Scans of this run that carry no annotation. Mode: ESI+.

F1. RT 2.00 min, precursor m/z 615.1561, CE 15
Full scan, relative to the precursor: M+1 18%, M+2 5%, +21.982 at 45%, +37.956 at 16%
(231.043 100),
(232.046 47),
(357.071 40),
(233.039 34),
(356.075 25),
(177.033 25),
(131.046 24),
(185.038 23),
(355.072 21),
(130.050 18),
(237.017 15),
(199.072 13),
(235.020 11),
(486.113 10),
(187.033 9),
(288.063 9),
(411.081 9),
(186.041 9)

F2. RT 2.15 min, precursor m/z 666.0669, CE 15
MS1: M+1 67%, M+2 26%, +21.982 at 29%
(231.041 100),
(288.065 70),
(289.016 67),
(362.008 45),
(361.003 42),
(288.057 38),
(198.973 37),
(292.955 36),
(299.988 35),
(359.995 34),
(299.001 34),
(195.974 33),
(228.002 33),
(253.001 33),
(328.027 30),
(182.015 28),
(258.983 22),
(287.971 22)

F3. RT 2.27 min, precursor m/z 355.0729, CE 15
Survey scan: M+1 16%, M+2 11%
(177.031 100),
(130.052 38),
(112.088 34),
(131.043 34),
(158.092 33),
(131.049 30),
(198.044 25),
(249.159 23),
(209.165 22),
(237.015 22),
(176.929 21),
(178.020 21),
(229.131 21),
(237.027 21),
(238.895 21),
(180.101 21),
(191.050 21),
(280.959 21)

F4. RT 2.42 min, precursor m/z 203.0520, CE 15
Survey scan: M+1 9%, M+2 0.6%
(184.130 100),
(159.015 74),
(144.867 57),
(112.114 47),
(149.048 45),
(159.177 43),
(146.960 42),
(116.052 41),
(116.108 38),
(157.074 38),
(142.053 34),
(123.954 30),
(144.080 28)

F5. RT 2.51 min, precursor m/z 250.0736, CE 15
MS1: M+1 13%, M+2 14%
(136.061 100),
(132.907 48),
(119.036 40),
(137.991 34),
(151.923 24),
(189.977 24),
(190.988 24),
(148.063 23),
(171.865 23),
(133.071 22),
(182.925 22),
(134.898 20),
(167.920 20),
(210.807 19),
(133.910 18),
(134.029 18),
(150.916 18),
(192.058 18)

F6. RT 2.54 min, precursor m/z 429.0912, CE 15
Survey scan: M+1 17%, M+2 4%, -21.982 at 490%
(429.092 100),
(180.008 16),
(136.061 16),
(180.027 13),
(294.034 11),
(294.039 6),
(137.066 3),
(180.022 3),
(236.032 3),
(178.075 3),
(177.992 3),
(258.161 2),
(295.042 2),
(329.917 2),
(356.423 2),
(164.950 2),
(254.161 2),
(181.008 2)

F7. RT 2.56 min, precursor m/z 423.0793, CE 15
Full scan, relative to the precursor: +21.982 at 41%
(155.979 100),
(174.008 99),
(423.076 87),
(249.047 59),
(175.010 57),
(100.024 55),
(142.030 55),
(119.012 51),
(196.013 51),
(292.933 49),
(200.934 46),
(195.878 46),
(205.991 45),
(295.059 44),
(217.049 43),
(312.806 42),
(358.996 42),
(291.059 40)

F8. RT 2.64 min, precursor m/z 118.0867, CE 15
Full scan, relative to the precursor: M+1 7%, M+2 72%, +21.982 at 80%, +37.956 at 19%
(102.046 100),
(118.090 82),
(118.085 60)

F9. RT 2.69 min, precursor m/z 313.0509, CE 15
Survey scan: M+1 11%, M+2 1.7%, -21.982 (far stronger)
(181.010 100),
(182.014 5),
(209.878 3),
(172.079 3),
(174.209 3),
(191.966 2),
(221.042 2),
(109.037 2),
(112.022 2),
(191.197 2),
(165.067 2),
(139.061 2),
(169.025 2),
(282.064 2),
(174.996 2),
(139.136 2),
(171.863 2),
(169.096 2)

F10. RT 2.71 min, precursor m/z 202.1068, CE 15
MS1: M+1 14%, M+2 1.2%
(161.027 100),
(187.928 100),
(131.048 83),
(177.026 81),
(174.084 73),
(158.062 62),
(159.013 57),
(153.911 56),
(123.069 50),
(160.108 50),
(175.119 48),
(105.048 43),
(113.118 42),
(112.113 41),
(122.096 40),
(130.065 40),
(141.050 40),
(107.045 38)

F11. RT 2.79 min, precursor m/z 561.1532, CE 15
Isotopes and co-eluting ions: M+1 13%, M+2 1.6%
(159.028 100),
(291.069 44),
(292.072 35),
(160.030 34),
(293.072 11),
(327.001 7),
(137.046 6),
(161.029 2),
(311.036 2),
(161.035 2),
(326.041 2),
(190.964 2),
(329.007 2),
(152.058 1),
(294.075 1)

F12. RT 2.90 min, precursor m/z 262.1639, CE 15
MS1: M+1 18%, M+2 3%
(192.979 100),
(137.046 90),
(126.947 50),
(190.967 38),
(262.164 37),
(208.976 34),
(144.103 24),
(193.981 23),
(137.042 22),
(191.973 21),
(163.955 18),
(138.047 18),
(110.036 13),
(144.959 13),
(124.932 10),
(123.079 10),
(165.970 10),
(138.054 9)

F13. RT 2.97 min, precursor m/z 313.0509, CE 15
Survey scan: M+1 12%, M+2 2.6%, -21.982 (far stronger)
(181.009 100),
(136.060 8),
(182.011 4),
(163.950 4),
(200.936 4),
(127.876 3),
(171.919 3),
(190.942 3),
(160.044 3),
(137.043 3),
(193.003 3),
(161.047 3),
(180.089 2),
(112.112 2),
(210.882 2),
(203.152 2),
(166.086 2),
(102.924 2)

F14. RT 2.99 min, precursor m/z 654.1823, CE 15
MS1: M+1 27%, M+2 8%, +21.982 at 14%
(582.223 100),
(171.075 98),
(153.065 78),
(519.001 78),
(235.018 70),
(297.971 68),
(372.064 63),
(409.775 61),
(136.063 60),
(256.994 59),
(654.185 58),
(496.048 58),
(253.977 57),
(295.048 54),
(504.051 51),
(285.010 51),
(368.006 48),
(525.135 47)

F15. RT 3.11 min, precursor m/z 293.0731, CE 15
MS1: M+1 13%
(147.044 100),
(161.033 65),
(204.101 54),
(119.048 49),
(293.073 19),
(148.047 12),
(205.107 9),
(123.080 9),
(122.072 8),
(119.054 8),
(127.033 5),
(162.038 4),
(161.068 4),
(107.051 4),
(276.173 4),
(185.104 4),
(160.025 3),
(149.049 3)

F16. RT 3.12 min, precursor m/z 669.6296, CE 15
(509.141 100),
(347.092 78),
(210.047 76),
(288.069 75),
(609.245 62),
(526.295 58),
(655.299 56),
(627.314 53),
(237.101 51),
(274.977 46),
(242.061 45),
(442.282 45),
(498.884 45),
(400.034 42),
(568.271 40),
(645.948 40),
(231.044 36),
(237.986 36)

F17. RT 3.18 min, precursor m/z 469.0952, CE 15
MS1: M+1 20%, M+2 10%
(469.095 100),
(175.002 25),
(210.051 9),
(130.052 5),
(182.072 5),
(231.049 4),
(162.025 4),
(193.002 4),
(183.090 4),
(171.115 3),
(134.987 3),
(193.803 3),
(287.941 3),
(335.179 3),
(448.708 3),
(340.059 3),
(256.132 3),
(155.079 3)

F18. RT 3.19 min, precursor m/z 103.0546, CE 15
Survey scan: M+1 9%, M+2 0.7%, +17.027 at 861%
(103.053 100),
(103.057 39),
(103.268 22),
(102.049 8)

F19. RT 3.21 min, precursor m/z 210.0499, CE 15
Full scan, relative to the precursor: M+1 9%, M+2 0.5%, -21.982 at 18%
(149.905 100),
(150.911 79),
(157.837 66),
(133.908 59),
(186.814 40),
(132.903 40),
(210.053 37),
(199.888 36),
(206.071 35),
(132.908 34),
(150.906 32),
(190.961 31),
(193.973 30),
(116.993 29),
(133.032 29),
(184.177 28),
(122.983 25),
(143.927 25)

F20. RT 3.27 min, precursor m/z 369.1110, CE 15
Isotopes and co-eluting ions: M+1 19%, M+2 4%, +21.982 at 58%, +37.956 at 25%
(204.033 100),
(220.816 91),
(110.071 84),
(158.029 80),
(175.115 76),
(160.041 66),
(204.038 62),
(190.042 58),
(244.788 58),
(234.992 56),
(136.932 50),
(266.101 45),
(119.051 44),
(235.017 44),
(297.915 43),
(130.070 42),
(162.971 42),
(186.020 42)

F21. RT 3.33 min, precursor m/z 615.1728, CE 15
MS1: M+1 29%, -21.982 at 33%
(615.172 100),
(479.136 34),
(159.027 14),
(480.139 6),
(210.050 5),
(299.071 4),
(203.050 4),
(317.078 3),
(233.040 3),
(347.092 3),
(237.017 2),
(160.030 2),
(299.062 2),
(317.090 2),
(110.073 2),
(114.038 2),
(452.044 2),
(549.765 2)

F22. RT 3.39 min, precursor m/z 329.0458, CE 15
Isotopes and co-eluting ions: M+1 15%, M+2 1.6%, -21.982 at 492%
(197.002 100),
(130.064 32),
(249.836 32),
(115.087 31),
(225.167 30),
(198.089 26),
(206.129 25),
(110.070 25),
(213.088 23),
(177.088 22),
(243.044 21),
(180.116 20),
(251.072 20),
(122.057 20),
(195.116 20),
(197.042 19),
(238.025 19),
(146.060 18)

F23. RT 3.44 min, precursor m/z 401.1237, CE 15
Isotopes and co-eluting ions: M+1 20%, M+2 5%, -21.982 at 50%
(314.056 100),
(327.087 39),
(298.062 33),
(315.060 16),
(327.093 13),
(316.053 9),
(328.088 8),
(329.086 6),
(304.161 6),
(284.044 4),
(299.062 4),
(286.152 4),
(110.070 4),
(328.098 3),
(265.084 3),
(115.086 3),
(316.046 3),
(158.096 3)

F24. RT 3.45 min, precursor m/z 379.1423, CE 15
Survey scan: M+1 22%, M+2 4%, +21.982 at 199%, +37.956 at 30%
(127.034 100),
(276.079 60),
(335.150 34),
(276.074 27),
(336.161 25),
(249.063 24),
(110.061 22),
(278.078 17),
(277.083 17),
(108.041 17),
(108.045 16),
(134.060 16),
(292.071 16),
(173.090 16),
(140.018 14),
(132.040 14),
(253.133 12),
(258.064 12)

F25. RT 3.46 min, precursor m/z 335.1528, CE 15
(122.072 100),
(123.080 56),
(276.081 41),
(110.073 35),
(138.059 28),
(180.906 26),
(266.164 25),
(110.060 25),
(189.060 23),
(130.051 21),
(297.084 20),
(265.113 19),
(183.073 19),
(127.029 19),
(128.987 17),
(320.708 16),
(110.047 16),
(126.038 16)

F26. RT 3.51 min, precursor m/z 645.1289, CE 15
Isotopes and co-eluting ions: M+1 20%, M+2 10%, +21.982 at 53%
(231.042 100),
(387.044 88),
(441.053 71),
(199.071 70),
(388.045 54),
(387.054 50),
(131.046 48),
(516.102 48),
(249.060 46),
(627.119 42),
(263.014 42),
(389.046 41),
(288.063 37),
(202.041 36),
(603.769 35),
(162.023 34),
(144.013 32),
(631.263 31)

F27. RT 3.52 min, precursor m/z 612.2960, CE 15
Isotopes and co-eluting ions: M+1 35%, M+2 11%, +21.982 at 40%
(612.298 100),
(231.043 57),
(177.033 28),
(260.125 24),
(355.069 23),
(335.164 17),
(155.080 17),
(185.038 17),
(127.087 16),
(238.118 15),
(235.017 14),
(232.046 13),
(458.226 12),
(181.097 10),
(249.064 10),
(131.045 9),
(353.182 9),
(598.253 8)

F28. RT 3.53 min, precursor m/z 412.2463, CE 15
(136.062 100),
(232.088 20),
(323.152 17),
(187.817 14),
(136.933 13),
(137.069 12),
(391.667 12),
(162.080 11),
(126.100 11),
(154.096 11),
(212.103 11),
(249.220 11),
(285.910 10),
(232.078 10),
(172.103 9),
(382.217 9),
(213.124 9),
(300.139 9)

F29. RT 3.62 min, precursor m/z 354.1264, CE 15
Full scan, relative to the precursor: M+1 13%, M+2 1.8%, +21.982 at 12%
(354.129 100),
(114.932 93),
(280.982 83),
(110.074 80),
(297.825 80),
(130.067 78),
(196.087 78),
(127.032 78),
(205.094 70),
(205.143 70),
(140.057 68),
(169.976 68),
(179.115 68),
(232.995 68),
(319.303 68),
(136.061 67),
(152.145 67),
(254.173 65)

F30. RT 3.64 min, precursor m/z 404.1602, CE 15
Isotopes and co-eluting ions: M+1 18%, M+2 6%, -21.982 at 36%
(317.092 100),
(207.080 36),
(191.996 34),
(192.057 24),
(148.007 21),
(301.098 18),
(165.010 16),
(163.999 16),
(318.093 15),
(404.160 12),
(164.005 11),
(149.013 6),
(251.071 6),
(319.092 5),
(271.086 5),
(175.073 5),
(345.088 4),
(208.080 3)

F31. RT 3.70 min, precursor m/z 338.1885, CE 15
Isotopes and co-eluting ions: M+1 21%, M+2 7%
(185.098 100),
(126.025 32),
(186.102 17),
(125.017 9),
(128.021 7),
(187.093 5),
(127.033 4),
(157.069 4),
(186.095 3),
(110.070 3),
(338.187 3),
(170.071 2),
(127.024 2),
(155.045 2),
(136.933 1),
(171.857 1),
(280.299 1),
(158.090 1)

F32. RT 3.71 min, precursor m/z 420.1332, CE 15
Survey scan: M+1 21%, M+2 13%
(333.066 100),
(333.084 52),
(223.052 52),
(136.063 44),
(207.971 39),
(420.133 34),
(110.072 32),
(136.059 31),
(334.076 24),
(315.079 22),
(317.094 20),
(376.963 18),
(205.002 18),
(112.086 18),
(392.697 17),
(376.973 17),
(358.194 14),
(269.948 14)

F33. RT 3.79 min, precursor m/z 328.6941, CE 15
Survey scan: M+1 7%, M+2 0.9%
(175.121 100),
(199.831 58),
(251.870 57),
(136.062 56),
(266.020 51),
(238.008 47),
(142.096 45),
(140.986 43),
(244.140 41),
(311.082 41),
(103.055 41),
(142.069 39),
(162.093 39),
(286.150 38),
(166.061 37),
(112.090 36),
(112.041 35),
(130.054 35)

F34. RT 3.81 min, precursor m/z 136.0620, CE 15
(136.060 100),
(125.010 40),
(120.031 38),
(107.062 34),
(110.036 28),
(120.043 22),
(118.920 20),
(119.033 18)

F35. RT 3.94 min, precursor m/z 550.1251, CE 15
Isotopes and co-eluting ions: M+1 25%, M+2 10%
(231.041 100),
(540.052 54),
(458.265 54),
(131.045 52),
(231.049 52),
(112.021 51),
(235.020 49),
(497.178 45),
(535.773 41),
(177.033 39),
(185.035 38),
(191.043 38),
(451.006 37),
(356.173 36),
(133.037 35),
(142.035 35),
(367.809 35),
(421.081 35)

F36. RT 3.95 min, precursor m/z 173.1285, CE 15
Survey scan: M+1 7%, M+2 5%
(127.122 100),
(106.063 78),
(142.066 72),
(133.076 61),
(107.048 55),
(128.050 53),
(118.918 42),
(119.057 39)

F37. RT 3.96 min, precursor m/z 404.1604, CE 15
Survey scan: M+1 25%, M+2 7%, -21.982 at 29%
(317.091 100),
(191.997 53),
(136.059 36),
(404.158 24),
(207.082 23),
(227.078 20),
(192.057 20),
(301.099 19),
(129.100 18),
(280.008 17),
(136.064 17),
(192.052 16),
(192.983 15),
(183.967 14),
(176.082 14),
(276.104 13),
(149.017 13),
(161.019 13)

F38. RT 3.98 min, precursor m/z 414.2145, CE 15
(136.062 100),
(129.102 50),
(110.070 33),
(138.081 30),
(225.092 28),
(231.987 27),
(277.753 27),
(130.067 24),
(404.747 23),
(326.127 21),
(148.090 18),
(158.088 18),
(208.942 17),
(120.043 17),
(171.058 17),
(346.969 17),
(411.242 16),
(204.834 15)

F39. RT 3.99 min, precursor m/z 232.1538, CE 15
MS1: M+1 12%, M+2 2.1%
(132.903 100),
(144.102 88),
(162.075 86),
(167.918 70),
(149.906 66),
(103.054 57),
(160.039 56),
(150.913 54),
(136.062 52),
(176.073 52),
(207.910 52),
(161.056 51),
(176.951 48),
(147.044 46),
(134.059 45),
(184.920 41),
(208.799 39),
(162.105 37)

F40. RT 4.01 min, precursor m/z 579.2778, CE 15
(136.060 100),
(243.789 99),
(371.407 95),
(110.075 82),
(435.074 82),
(552.037 82),
(129.106 77),
(428.798 75),
(164.116 73),
(341.177 70),
(540.598 70),
(171.074 68),
(249.060 65),
(272.100 63),
(480.218 63),
(445.244 63),
(554.251 61),
(110.070 59)

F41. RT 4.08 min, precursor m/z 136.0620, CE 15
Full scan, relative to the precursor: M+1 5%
(119.040 100),
(136.060 52),
(118.970 37),
(119.035 31)

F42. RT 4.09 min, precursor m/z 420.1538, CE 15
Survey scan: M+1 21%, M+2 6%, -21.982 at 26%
(136.062 100),
(333.085 31),
(226.006 21),
(394.977 18),
(376.968 17),
(140.019 15),
(269.949 15),
(333.061 14),
(287.957 13),
(214.857 9),
(184.091 8),
(394.986 8),
(303.080 8),
(315.103 8),
(401.988 8),
(377.973 8),
(137.065 7),
(142.025 7)

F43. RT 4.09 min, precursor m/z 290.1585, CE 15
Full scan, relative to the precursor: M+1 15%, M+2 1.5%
(101.024 100),
(290.162 63),
(121.995 48),
(159.026 40),
(212.869 39),
(201.009 30),
(121.989 27),
(129.052 26),
(217.884 23),
(175.119 23),
(214.143 20),
(129.078 19),
(187.872 19),
(100.933 16),
(212.128 16),
(286.784 16),
(189.849 15),
(206.905 15)

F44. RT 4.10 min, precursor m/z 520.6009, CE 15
(317.094 100),
(136.062 92),
(404.160 68),
(280.054 49),
(213.121 36),
(323.155 36),
(129.102 33),
(301.094 33),
(207.079 32),
(467.250 32),
(396.752 31),
(502.577 29),
(342.101 28),
(344.182 27),
(379.428 26),
(446.228 25),
(198.083 24),
(259.083 23)

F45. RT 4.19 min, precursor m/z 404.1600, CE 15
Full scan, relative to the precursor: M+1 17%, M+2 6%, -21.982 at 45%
(317.092 100),
(191.996 35),
(207.080 34),
(164.002 27),
(148.007 24),
(192.057 20),
(318.096 19),
(301.098 13),
(165.010 12),
(404.160 11),
(149.014 7),
(271.087 5),
(251.068 5),
(302.103 5),
(175.072 5),
(192.999 4),
(319.091 4),
(133.063 3)

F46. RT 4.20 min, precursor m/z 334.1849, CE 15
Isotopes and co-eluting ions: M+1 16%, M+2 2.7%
(185.098 100),
(137.060 50),
(109.065 41),
(334.183 31),
(126.025 31),
(144.102 16),
(211.097 16),
(125.019 8),
(122.073 7),
(276.913 6),
(155.069 5),
(127.077 5),
(113.061 5),
(183.150 5),
(222.020 5),
(207.836 4),
(190.170 4),
(127.031 4)

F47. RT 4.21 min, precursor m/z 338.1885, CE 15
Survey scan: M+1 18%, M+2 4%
(185.097 100),
(186.100 29),
(126.027 23),
(126.022 16),
(127.034 10),
(100.021 7),
(123.081 7),
(110.071 6),
(183.095 6),
(237.079 5),
(127.029 5),
(164.978 5),
(170.076 5),
(255.173 5),
(126.057 5),
(102.018 5),
(277.141 5),
(296.179 4)

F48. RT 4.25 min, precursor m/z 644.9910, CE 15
(249.060 100),
(644.997 98),
(639.735 95),
(625.294 78),
(571.806 60),
(632.295 52),
(623.329 46),
(610.482 45),
(136.061 44),
(479.405 42),
(551.320 40),
(581.308 40),
(585.017 39),
(607.302 38),
(626.302 36),
(137.067 35),
(313.106 35),
(437.233 35)

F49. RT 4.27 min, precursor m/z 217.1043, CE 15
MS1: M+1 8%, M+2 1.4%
(217.104 100),
(182.051 29),
(118.922 27),
(136.932 23),
(111.890 22),
(194.084 22),
(154.136 20),
(209.819 20),
(193.989 17),
(136.937 17),
(201.053 16),
(127.055 14),
(174.130 14),
(159.922 14),
(177.116 13),
(188.038 12),
(124.918 11),
(131.969 11)

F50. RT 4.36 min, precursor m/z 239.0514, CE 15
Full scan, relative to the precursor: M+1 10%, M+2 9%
(195.108 100),
(168.068 54),
(172.086 49),
(150.037 47),
(221.984 37),
(182.889 34),
(131.074 33),
(136.873 33),
(102.926 31),
(128.048 31),
(118.922 30),
(138.912 29),
(129.071 28),
(181.076 26),
(122.964 25),
(169.040 25),
(192.075 24),
(129.101 23)

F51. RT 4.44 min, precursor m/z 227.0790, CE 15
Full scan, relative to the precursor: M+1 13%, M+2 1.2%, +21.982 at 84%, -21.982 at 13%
(130.066 100),
(132.903 53),
(116.072 40),
(131.073 35),
(149.911 29),
(132.075 25),
(211.055 22),
(187.009 19),
(149.903 18),
(184.990 15),
(111.985 14),
(136.932 13),
(132.911 13),
(111.075 13),
(131.077 11),
(134.910 10),
(156.900 10),
(212.089 10)

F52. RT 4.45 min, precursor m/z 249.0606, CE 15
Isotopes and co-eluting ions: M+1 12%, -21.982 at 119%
(149.906 100),
(136.063 100),
(132.904 68),
(149.910 67),
(249.057 54),
(107.047 46),
(150.915 39),
(156.071 26),
(190.932 26),
(178.040 23),
(181.954 22),
(117.055 21),
(151.087 20),
(192.051 20),
(167.916 20),
(164.122 19),
(119.036 19),
(228.079 19)

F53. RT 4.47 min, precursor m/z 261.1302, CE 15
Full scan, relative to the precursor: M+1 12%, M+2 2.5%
(261.130 100),
(234.137 3),
(241.860 2),
(188.073 2),
(218.966 2),
(132.083 2),
(148.067 2),
(244.199 2),
(139.148 2),
(179.061 2),
(133.912 1),
(136.051 1),
(137.003 1),
(170.095 1),
(174.025 1),
(189.871 1),
(211.043 1),
(136.932 1)

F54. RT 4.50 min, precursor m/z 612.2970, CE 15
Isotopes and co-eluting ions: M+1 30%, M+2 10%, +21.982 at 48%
(612.292 100),
(231.042 68),
(177.031 32),
(352.199 30),
(581.675 29),
(352.209 23),
(130.050 20),
(542.765 18),
(515.253 17),
(603.814 16),
(552.814 16),
(131.044 16),
(335.179 15),
(595.940 15),
(605.254 15),
(113.073 14),
(595.284 14),
(537.343 13)

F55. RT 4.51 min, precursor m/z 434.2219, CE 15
(142.084 100),
(114.037 81),
(130.031 72),
(110.073 64),
(310.141 64),
(335.084 63),
(136.061 61),
(204.043 56),
(155.044 49),
(259.111 47),
(129.104 47),
(147.059 45),
(142.089 43),
(124.076 35),
(183.116 35),
(130.049 34),
(323.124 33),
(143.088 32)

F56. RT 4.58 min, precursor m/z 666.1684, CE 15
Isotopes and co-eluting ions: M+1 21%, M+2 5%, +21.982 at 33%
(439.147 100),
(438.154 89),
(567.195 71),
(568.192 60),
(666.163 35),
(437.150 35),
(295.094 28),
(293.098 21),
(666.178 21),
(294.099 20),
(440.149 18),
(569.190 16),
(568.177 15),
(536.131 15),
(177.033 14),
(142.087 13),
(231.042 13),
(537.121 13)

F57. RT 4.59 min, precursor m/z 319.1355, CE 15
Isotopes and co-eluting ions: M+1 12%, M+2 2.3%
(110.070 100),
(129.079 72),
(227.087 65),
(209.088 59),
(107.035 43),
(198.127 42),
(140.000 41),
(102.058 40),
(219.120 40),
(206.036 38),
(218.844 38),
(278.903 37),
(185.095 35),
(129.106 35),
(136.999 34),
(227.093 34),
(302.945 33),
(138.063 32)

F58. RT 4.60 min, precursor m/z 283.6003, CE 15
(261.127 100),
(142.086 93),
(261.120 64),
(130.049 63),
(184.097 57),
(131.043 56),
(243.115 38),
(159.061 35),
(156.103 34),
(177.031 34),
(213.127 34),
(101.017 32),
(112.089 30),
(142.082 29),
(185.107 28),
(213.119 28),
(118.065 27),
(155.060 25)

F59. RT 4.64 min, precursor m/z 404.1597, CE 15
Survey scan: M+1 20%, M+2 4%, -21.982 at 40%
(317.092 100),
(136.063 85),
(148.008 36),
(341.119 23),
(257.947 19),
(110.072 18),
(164.000 18),
(318.104 17),
(110.062 17),
(259.114 16),
(207.077 15),
(376.976 15),
(288.171 15),
(218.988 14),
(220.981 14),
(285.098 14),
(208.078 14),
(327.180 14)

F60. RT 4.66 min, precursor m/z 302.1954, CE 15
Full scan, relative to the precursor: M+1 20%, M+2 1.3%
(102.092 100),
(209.874 47),
(136.062 33),
(227.883 28),
(163.004 25),
(214.918 20),
(175.122 20),
(179.090 20),
(214.128 19),
(121.104 19),
(227.126 19),
(102.081 18),
(144.100 18),
(200.109 18),
(207.082 18),
(246.886 16),
(258.090 16),
(158.093 15)

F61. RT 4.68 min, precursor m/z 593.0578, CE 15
(129.102 100),
(568.293 77),
(568.530 57),
(564.291 40),
(568.026 36),
(169.133 34),
(568.792 32),
(243.109 31),
(254.151 31),
(141.102 31),
(568.552 30),
(564.047 29),
(153.101 29),
(585.560 28),
(254.160 27),
(590.496 27),
(590.325 27),
(535.758 26)

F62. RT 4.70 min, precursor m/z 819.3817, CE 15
(819.384 100),
(805.053 11),
(785.036 9),
(795.377 9),
(805.368 9),
(804.714 9),
(809.719 8),
(794.697 8),
(804.699 7),
(809.371 7),
(785.364 7),
(809.701 7),
(810.041 6),
(799.374 5),
(775.017 5),
(774.690 5),
(804.063 5),
(768.685 5)

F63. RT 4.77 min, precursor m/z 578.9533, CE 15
(521.265 100),
(426.237 97),
(130.050 91),
(112.086 91),
(578.946 87),
(129.103 79),
(575.966 77),
(478.878 75),
(564.250 75),
(235.876 73),
(573.174 73),
(110.072 68),
(381.446 65),
(477.906 58),
(183.050 56),
(560.021 56),
(567.630 56),
(548.778 54)

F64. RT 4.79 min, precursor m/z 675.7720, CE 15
(573.718 100),
(234.996 71),
(574.217 68),
(538.199 61),
(647.268 43),
(147.092 42),
(538.702 37),
(574.206 30),
(646.767 28),
(467.713 28),
(611.242 27),
(646.751 25),
(574.231 23),
(611.732 22),
(460.705 19),
(539.201 18),
(647.255 17),
(468.215 13)

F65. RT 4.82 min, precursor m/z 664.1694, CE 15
(147.092 100),
(437.150 89),
(566.192 41),
(293.097 38),
(635.769 31),
(359.102 28),
(636.267 21),
(148.096 20),
(664.160 17),
(456.723 15),
(231.043 14),
(664.174 14),
(177.034 10),
(438.147 9),
(261.128 9),
(438.155 9),
(567.198 9),
(636.774 9)

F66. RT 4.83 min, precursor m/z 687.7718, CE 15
(508.731 100),
(687.776 72),
(615.229 70),
(614.738 56),
(509.222 52),
(385.053 44),
(614.721 32),
(235.000 22),
(557.715 22),
(509.232 21),
(589.177 20),
(615.980 17),
(646.632 17),
(614.223 16),
(658.252 16),
(585.721 16),
(615.245 16),
(585.220 16)

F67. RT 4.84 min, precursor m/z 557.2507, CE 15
(110.072 100),
(457.237 80),
(461.982 71),
(129.103 69),
(468.201 64),
(126.055 59),
(298.151 57),
(284.189 56),
(120.079 56),
(278.901 55),
(140.068 55),
(361.997 53),
(521.937 53),
(155.081 51),
(263.114 50),
(552.264 50),
(104.053 50),
(301.121 49)

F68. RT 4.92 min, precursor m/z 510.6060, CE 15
(462.201 100),
(510.610 94),
(427.845 85),
(344.208 84),
(120.081 75),
(194.875 70),
(494.190 70),
(447.983 69),
(240.132 68),
(236.066 66),
(315.759 63),
(364.203 63),
(197.100 61),
(467.740 61),
(468.182 61),
(280.130 60),
(409.237 59),
(264.953 58)

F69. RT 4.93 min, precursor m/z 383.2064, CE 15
(185.095 100),
(295.848 90),
(235.109 80),
(242.998 59),
(120.081 56),
(263.113 56),
(148.061 55),
(284.735 55),
(129.102 52),
(250.126 51),
(293.121 51),
(346.818 51),
(205.121 50),
(228.171 43),
(299.785 42),
(295.857 42),
(257.157 41),
(283.910 41)

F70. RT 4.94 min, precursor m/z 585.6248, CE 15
(110.071 100),
(498.249 94),
(382.104 84),
(226.117 76),
(564.239 74),
(576.245 73),
(493.593 67),
(164.987 65),
(480.880 65),
(565.686 62),
(136.066 61),
(432.073 60),
(466.247 58),
(167.117 54),
(171.152 53),
(548.940 53),
(429.208 53),
(485.129 51)

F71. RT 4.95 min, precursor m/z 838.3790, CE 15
(493.016 100),
(776.011 83),
(492.017 71),
(782.307 70),
(824.341 70),
(799.145 67),
(394.983 64),
(588.025 61),
(676.256 55),
(481.952 55),
(640.720 51),
(785.698 51),
(668.524 50),
(800.839 49),
(798.025 47),
(838.369 47),
(835.414 45),
(792.849 45)

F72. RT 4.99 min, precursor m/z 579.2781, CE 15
(579.286 100),
(110.071 77),
(559.587 69),
(537.951 61),
(249.096 58),
(504.845 55),
(120.081 49),
(560.045 48),
(560.237 48),
(354.706 46),
(129.104 45),
(542.710 44),
(564.337 44),
(115.086 44),
(250.084 44),
(448.049 43),
(368.047 42),
(397.180 42)

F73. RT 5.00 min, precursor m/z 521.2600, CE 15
(136.060 100),
(349.180 90),
(370.752 85),
(514.363 78),
(110.072 74),
(349.121 65),
(435.074 65),
(351.706 63),
(507.244 63),
(201.073 58),
(323.113 58),
(385.073 56),
(128.070 55),
(138.070 55),
(252.147 55),
(280.047 55),
(139.112 54),
(197.102 53)

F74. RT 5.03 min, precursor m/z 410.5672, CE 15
(129.103 100),
(104.054 41),
(155.080 34),
(240.135 31),
(173.092 23),
(379.244 19),
(227.103 18),
(130.086 17),
(257.196 16),
(199.109 14),
(379.255 12),
(102.054 12),
(370.241 10),
(205.133 9),
(205.140 9),
(283.084 8),
(379.760 8),
(200.112 8)

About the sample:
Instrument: Waters SYNAPT G2-S
